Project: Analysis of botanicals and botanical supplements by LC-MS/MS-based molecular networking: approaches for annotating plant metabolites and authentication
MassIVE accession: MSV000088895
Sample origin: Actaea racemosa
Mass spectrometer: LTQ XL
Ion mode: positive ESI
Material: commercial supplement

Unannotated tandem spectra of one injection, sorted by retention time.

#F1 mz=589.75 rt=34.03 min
major, 10-100%: 393.30,452.96,521.11,529.74,557.40,561.41,566.79,571.60,589.49 | minor, 0-10%: 283.13,294.50,297.03,336.99,369.03,413.52,439.28,534.46,545.38,558.28,559.67,572.41,580.72

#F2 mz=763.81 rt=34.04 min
major, 10-100%: 455.60,479.51,494.60,507.44,508.51,521.51,535.57,549.51,559.51,563.55,694.94,731.09,731.78 | minor, 0-10%: 493.25,534.88,626.80,637.25,699.93,705.55,729.38,745.62,763.44

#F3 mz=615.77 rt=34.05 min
major, 10-100%: 178.93,194.97,263.09,279.10,359.32,363.28,364.36,531.51,532.59 | minor, 0-10%: 176.98,179.98,280.34,303.23,313.44,337.51,397.48,447.65,478.92,546.97,555.22,583.33,615.56

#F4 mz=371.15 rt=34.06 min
major, 10-100%: 268.25,302.28,303.34,338.29,339.31,355.06 | minor, 0-10%: 133.03,155.02,177.13,209.35,234.86,282.56,309.32,310.62,311.36,313.15,327.05,328.10,329.20,352.53,353.22,356.47

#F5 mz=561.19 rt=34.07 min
major, 10-100%: 179.07,333.28,411.28,425.20,493.11,498.88,503.62,509.20,515.81,528.95,529.66,543.58,561.48 | minor, 0-10%: 209.03,323.39,344.33,410.48,541.20,542.76,544.65,551.75,554.74

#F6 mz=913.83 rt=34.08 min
major, 10-100%: 641.16,777.30,783.94,795.92,797.19,799.39,812.35,813.60,839.96,845.10,851.10,852.88,853.81,854.86,855.94,867.04,868.90,880.74,882.09,895.23,896.09,913.92

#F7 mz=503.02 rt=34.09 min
major, 10-100%: 247.22,248.20,256.31,281.10,330.33,341.07,357.31,367.16,414.96,428.44,434.08,434.97,439.66,442.50,445.38,456.62,459.26,470.36,471.32,483.21,485.38,493.81

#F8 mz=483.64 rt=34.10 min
major, 10-100%: 171.00,223.24,280.30,311.12,323.31,329.30,330.19,343.26,344.25,381.30,395.22,415.14,416.29,423.51,425.23,451.35,453.44,465.42,483.40 | minor, 0-10%: 235.14,291.40,357.23

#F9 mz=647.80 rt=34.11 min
major, 10-100%: 280.44,338.53,341.68,350.62,364.20,454.63,462.26,501.02,510.85,511.84,517.81,521.23,550.56,566.65,578.48,579.18,587.41,591.60,592.82,603.35,615.38,647.51

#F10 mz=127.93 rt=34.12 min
major, 10-100%: 97.85,99.91,113.80 | minor, 0-10%: 81.84,84.83,95.85,108.85,109.93

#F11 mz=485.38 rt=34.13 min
major, 10-100%: 235.55,327.21,329.18,330.27,331.68,344.27,345.32,359.17,394.83,417.23,423.32,427.03,432.12,441.31,452.24,453.32,466.74,467.43,468.18,475.90,476.74,485.64

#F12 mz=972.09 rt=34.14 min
major, 10-100%: 455.45,633.47,730.46,798.01,800.36,827.03,834.90,835.88,890.94,894.42,903.00,908.74,911.87,913.05,914.08,925.14,928.79,939.06,939.82,950.81,953.62,971.74

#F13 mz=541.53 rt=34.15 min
major, 10-100%: 271.00,294.67,404.90,472.82,473.96,494.92,509.04,522.53,523.39 | minor, 0-10%: 184.90,282.42,283.34,315.42,353.44,406.30,410.57,421.19,427.27,439.26,467.42,481.60,508.25

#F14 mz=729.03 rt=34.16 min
major, 10-100%: 338.11,508.34,554.62,565.70,591.07,593.20,613.80,641.39,643.42,645.64,660.98,667.59,668.39,669.66,670.60,671.79,682.81,696.60,697.77,701.51,708.82,711.78

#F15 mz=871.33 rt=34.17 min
major, 10-100%: 473.54,684.22,735.15,744.21,770.32,782.92,789.47,794.17,803.24,804.28,809.93,810.92,812.19,812.86,813.96,825.92,839.00,851.94,852.96,853.90,861.12,861.86

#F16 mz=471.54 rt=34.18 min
major, 10-100%: 135.04,207.17,219.03,241.25,330.18,331.25,345.11,357.20,367.33,386.75,387.50,388.88,403.10,404.89,413.03,436.88,439.37,441.93,453.18,454.30,463.24,471.51

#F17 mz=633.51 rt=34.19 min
major, 10-100%: 314.89,321.01,377.34,415.32,439.37,441.41,496.96,497.79,507.31,513.34,545.50,553.42,559.44,565.10,573.58,602.83,611.46,615.29,616.10,621.40,623.76,633.41

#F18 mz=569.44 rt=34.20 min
major, 10-100%: 501.14,537.47,569.46 | minor, 0-10%: 336.91,355.94,356.94,381.57,397.39,425.39,442.69,480.64,485.24,494.38,499.04,502.18,524.51,536.48,538.45,541.50,551.64,552.48,557.80

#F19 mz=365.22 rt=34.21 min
major, 10-100%: 184.96,203.05,240.33,262.16,277.25,290.32,297.07,305.12,307.37,333.07,347.28 | minor, 0-10%: 125.12,125.93,227.12,243.18,251.23,260.23,266.70,309.24,318.35,321.07,343.90

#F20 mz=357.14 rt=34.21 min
major, 10-100%: 221.10,222.29,225.12,226.13,240.31,267.04,268.00,269.04,282.23,284.93,288.96,296.38,298.99,321.19,323.21,324.68,325.31,338.37,339.42,340.26,357.41 | minor, 0-10%: 119.10

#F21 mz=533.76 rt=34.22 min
major, 10-100%: 396.99,465.26,466.22,471.31,484.03,501.44,502.31,515.43,516.54 | minor, 0-10%: 159.14,265.04,267.24,315.28,330.19,338.22,370.73,385.17,429.69,468.29,470.01,473.05,503.37

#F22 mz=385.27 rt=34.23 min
major, 10-100%: 221.14,316.94,324.39,325.34,327.23,353.29,366.58,367.34,385.49 | minor, 0-10%: 154.04,159.28,173.29,225.08,227.35,248.83,289.09,299.30,313.40,339.41,352.19,368.22,371.39

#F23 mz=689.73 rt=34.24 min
major, 10-100%: 439.45,461.43,467.51,489.51,490.50,621.15 | minor, 0-10%: 347.50,384.49,411.30,433.33,446.20,462.54,468.57,495.60,554.35,622.36,629.88,657.79,670.79,671.69,672.50,689.50

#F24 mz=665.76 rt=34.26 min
major, 10-100%: 269.87,309.30,377.22,497.56,498.67,503.32,528.90,553.51,559.30,579.41,591.48,597.02,606.74,609.09,609.70,629.27,632.54,633.46,646.79,647.62,649.51,665.48

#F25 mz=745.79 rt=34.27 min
major, 10-100%: 491.58,587.77,608.84,645.46,659.52,676.66,677.31,691.06,713.78,727.64,729.26,729.88,745.51 | minor, 0-10%: 405.59,461.53,517.69,552.64,661.77,685.07,687.01,687.75,726.38

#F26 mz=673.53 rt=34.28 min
major, 10-100%: 281.56,533.59,537.12,557.78,560.65,565.03,569.44,585.33,592.67,604.97,613.50,615.20,618.86,627.08,628.59,640.58,641.71,642.84,655.44,658.06,666.10,673.41

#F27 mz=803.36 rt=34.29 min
major, 10-100%: 472.50,497.71,546.44,558.46,609.16,644.98,651.81,666.66,673.70,717.00,734.65,742.79,743.90,746.51,765.81,766.78,767.74,770.92,771.91,784.68,785.72,803.66

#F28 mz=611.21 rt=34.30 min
major, 10-100%: 241.10,255.21,264.93,283.19,313.32,337.18,339.22,355.19,356.33,411.49,474.96,485.41,522.43,538.69,543.10,549.28,550.54,551.56,579.43,580.54,592.66,611.51

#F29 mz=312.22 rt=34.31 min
major, 10-100%: 95.02,142.89,166.31,172.90,176.07,200.84,208.07,226.38,237.28,239.14,244.11,245.06,252.27,263.97,268.34,279.40,280.33,281.97,283.00,293.28,294.39,312.44

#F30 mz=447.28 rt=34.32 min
major, 10-100%: 140.89,279.12,288.70,310.74,363.32,378.94,414.25,429.22,430.55,431.22 | minor, 0-10%: 148.93,195.06,217.06,242.90,287.35,317.14,387.29,389.41,411.45,415.41,416.28,437.43

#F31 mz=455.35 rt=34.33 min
major, 10-100%: 315.24,318.94,329.22,330.12,333.30,367.32,377.36,386.54,387.19,397.23,404.97,422.45,423.33,437.26,446.29,455.46 | minor, 0-10%: 289.51,373.28,376.28,380.39,395.33,414.31

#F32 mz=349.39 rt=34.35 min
major, 10-100%: 291.16,305.35,317.30,331.36,349.32 | minor, 0-10%: 195.17,217.12,237.17,248.55,257.31,258.96,261.34,272.91,274.87,280.76,289.11,293.08,313.70,318.28,329.29,332.28,335.23

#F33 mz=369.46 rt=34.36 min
major, 10-100%: 301.25,337.24 | minor, 0-10%: 135.18,149.14,215.28,225.16,232.90,243.18,257.21,281.17,295.24,296.22,309.31,311.35,324.47,327.19,338.23,339.31,351.30,352.54,369.57

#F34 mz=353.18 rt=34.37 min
major, 10-100%: 185.23,216.89,226.88,262.16,265.15,275.14,293.29,295.19,309.21,311.38,312.33,320.23,321.26,335.23,353.22 | minor, 0-10%: 123.05,142.96,179.11,195.34,237.33,239.26,286.00

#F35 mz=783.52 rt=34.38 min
major, 10-100%: 502.48,531.57,579.30,601.66,642.03,645.18,646.99,653.76,656.78,683.75,685.65,699.71,711.85,714.85,723.89,725.86,738.27,747.27,764.83,765.88,767.72,783.55

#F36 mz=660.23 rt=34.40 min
major, 10-100%: 234.11,405.28,422.63,461.62,482.18,498.79,523.57,574.87,585.40,591.06,599.58,601.26,627.58,628.47,630.51,641.64,643.50,644.90,645.56,646.40,647.87 | minor, 0-10%: 613.61

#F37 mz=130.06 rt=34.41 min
major, 10-100%: 74.01,99.79,101.86,130.06 | minor, 0-10%: 56.89,83.85,97.97,111.89

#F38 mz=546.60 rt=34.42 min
major, 10-100%: 193.01,301.75,309.28,338.86,379.56,410.46,411.10,419.20,420.75,447.50,467.41,478.12,479.10,487.22,488.35,489.56,516.85,528.53,529.38,537.19,538.47,546.23

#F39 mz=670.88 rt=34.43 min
major, 10-100%: 253.30,309.43,311.32,314.08,358.93,362.68,414.51,464.12,505.31,544.35,571.51,580.84,583.58,586.82,602.30,603.19,613.77,621.50,638.59,639.78,652.82,653.85

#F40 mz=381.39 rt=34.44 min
major, 10-100%: 192.88,209.21,244.93,255.48,264.86,281.25,293.14,313.02,321.40,322.28,323.22,340.39,349.28,350.51,363.19,364.23,365.64 | minor, 0-10%: 137.14,234.17,270.95,306.98,335.18

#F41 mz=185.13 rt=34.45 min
major, 10-100%: 106.88,116.81,120.97,128.86,131.22,139.15,140.02,141.05,142.72,143.92,152.88,156.94,161.40,167.14 | minor, 0-10%: 94.91,110.90,114.67,119.95,126.91,148.96,169.86,185.00

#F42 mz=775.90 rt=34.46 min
major, 10-100%: 402.77,491.49,519.62,520.60,544.60,620.29,638.95,649.79,657.98,697.96,716.65,717.70,729.85,740.10,743.11,744.04,746.13,755.34,757.21,758.42,759.70,775.65

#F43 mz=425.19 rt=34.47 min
major, 10-100%: 357.12,365.29,393.41 | minor, 0-10%: 288.96,322.40,363.25,367.28,392.40,407.47

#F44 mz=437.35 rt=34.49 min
major, 10-100%: 301.34,353.11,369.19,405.39,437.24 | minor, 0-10%: 170.06,223.23,232.96,349.42,363.87,377.31,379.28,387.49,393.23,394.65,418.82,419.54,422.01,428.54

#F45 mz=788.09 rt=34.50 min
major, 10-100%: 505.66,507.36,513.54,543.42,613.96,685.84,693.39,699.96,713.34,719.20,726.06,727.89,741.60,751.83,755.96,756.98,769.86,770.72,776.64,782.21 | minor, 0-10%: 542.80,729.82

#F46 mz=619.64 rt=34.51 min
major, 10-100%: 180.91,310.51,364.98,366.14,468.73,482.79,483.47,493.29,499.52,500.55,510.91,514.10,531.26,534.42,535.57,539.64,550.98,557.65,559.46,583.49,587.63,619.55

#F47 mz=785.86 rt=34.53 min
major, 10-100%: 531.50,532.49,533.49,649.01,669.88,700.71,717.21,725.74,726.80,727.92,739.29,753.57,754.62,767.78,768.85,785.91 | minor, 0-10%: 433.57,435.39,501.44,683.97,741.22,775.41

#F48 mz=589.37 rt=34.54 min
major, 10-100%: 233.01,283.55,299.22,309.89,358.17,411.28,413.09,441.55,442.80,453.30,469.67,502.83,509.42,514.76,521.11,529.38,530.85,531.71,557.61,558.58,571.44,589.52

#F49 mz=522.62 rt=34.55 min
major, 10-100%: 270.35,271.40,298.41,299.42,386.50,452.93,454.17,455.07,460.83,489.93,490.71,491.42,513.28,522.71 | minor, 0-10%: 237.21,296.30,309.68,392.39,462.69,477.11,504.55,505.41

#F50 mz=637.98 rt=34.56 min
major, 10-100%: 281.79,333.33,340.08,359.54,393.37,428.36,470.16,477.21,485.66,569.07,570.03,579.61,589.14,591.50,599.90,605.40,606.49,614.80,619.68,621.61,628.04,637.71

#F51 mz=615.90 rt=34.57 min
major, 10-100%: 179.01,179.96,195.02,263.03,279.13,363.27,364.33,531.48,532.57 | minor, 0-10%: 176.90,192.96,264.11,280.00,280.85,379.94,411.06,499.32,546.71,557.51,583.83,584.72,615.54

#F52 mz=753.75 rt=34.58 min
major, 10-100%: 292.60,369.42,489.87,494.12,495.72,497.38,535.54,569.17,582.62,611.12,613.42,640.94,685.11,686.14,706.44,710.91,720.65,721.89,725.21,735.95,743.66,753.93

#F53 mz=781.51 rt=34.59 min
major, 10-100%: 251.06,419.41,495.07,507.49,563.87,627.56,640.10,644.99,673.12,683.93,696.88,707.02,712.13,712.87,723.84,748.64,749.73,760.64,763.04,763.69,765.04,781.64

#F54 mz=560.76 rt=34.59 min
major, 10-100%: 179.00,209.08,286.31,313.40,330.91,363.48,413.55,424.90,439.15,485.29,492.60,493.27,499.53,503.64,522.95,528.19,529.32,542.71,543.52,551.28,552.25,560.44

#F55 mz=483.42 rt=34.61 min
major, 10-100%: 254.30,293.21,329.29,343.31,415.07,423.21,424.96,439.17,450.92,464.70,465.62,483.33 | minor, 0-10%: 209.11,226.32,255.14,309.25,346.93,353.30,355.30,397.51,409.56,451.58

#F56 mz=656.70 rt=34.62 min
major, 10-100%: 439.45,656.53 | minor, 0-10%: 283.54,327.34,367.09,411.53,446.61,467.41,479.48,480.42,481.53,520.56,521.28,528.83,578.46,588.92,600.02,613.86,624.28,625.69,638.63,639.42

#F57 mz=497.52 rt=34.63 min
major, 10-100%: 210.33,212.25,251.21,264.82,269.26,271.40,283.35,292.00,309.32,311.21,329.40,343.22,371.15,409.17,429.14,437.38,439.34,464.58,465.34,479.42,480.34,488.51

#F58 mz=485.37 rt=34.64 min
major, 10-100%: 170.92,197.01,225.08,289.53,311.23,327.41,329.20,330.31,344.34,345.34,417.17,418.00,421.23,427.31,442.87,448.37,452.67,453.38,467.26,470.72,485.48 | minor, 0-10%: 210.09

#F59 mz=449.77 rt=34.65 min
major, 10-100%: 244.98,305.22,313.04,319.34,331.30,337.33,349.21,362.11,364.61,365.36,373.89,381.11,389.23,390.66,391.38,408.27,417.49,418.25,421.43,425.39,431.32,449.41

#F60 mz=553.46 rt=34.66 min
major, 10-100%: 297.56,313.24,412.22,416.75,427.32,441.55,465.27,485.19,493.45,496.70,520.49,521.61,535.65,553.47 | minor, 0-10%: 193.00,280.28,299.43,351.41,393.12,491.25,502.69,515.87

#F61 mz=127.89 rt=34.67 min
major, 10-100%: 97.80,99.87,113.80 | minor, 0-10%: 81.75,94.94,109.01,109.92

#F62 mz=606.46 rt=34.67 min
major, 10-100%: 266.39,340.71,377.60,383.40,387.30,405.28,406.03,406.64,411.06,418.65,433.53,439.44,440.31,461.41,462.44,470.11,546.58,573.63,574.66,587.76,588.61,606.72

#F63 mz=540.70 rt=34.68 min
major, 10-100%: 172.23,221.24,229.31,267.53,327.65,369.37,373.02,395.01,401.31,404.94,414.87,472.22,473.03,481.63,503.44,508.07,511.48,518.07,522.74,523.52,524.13,540.40
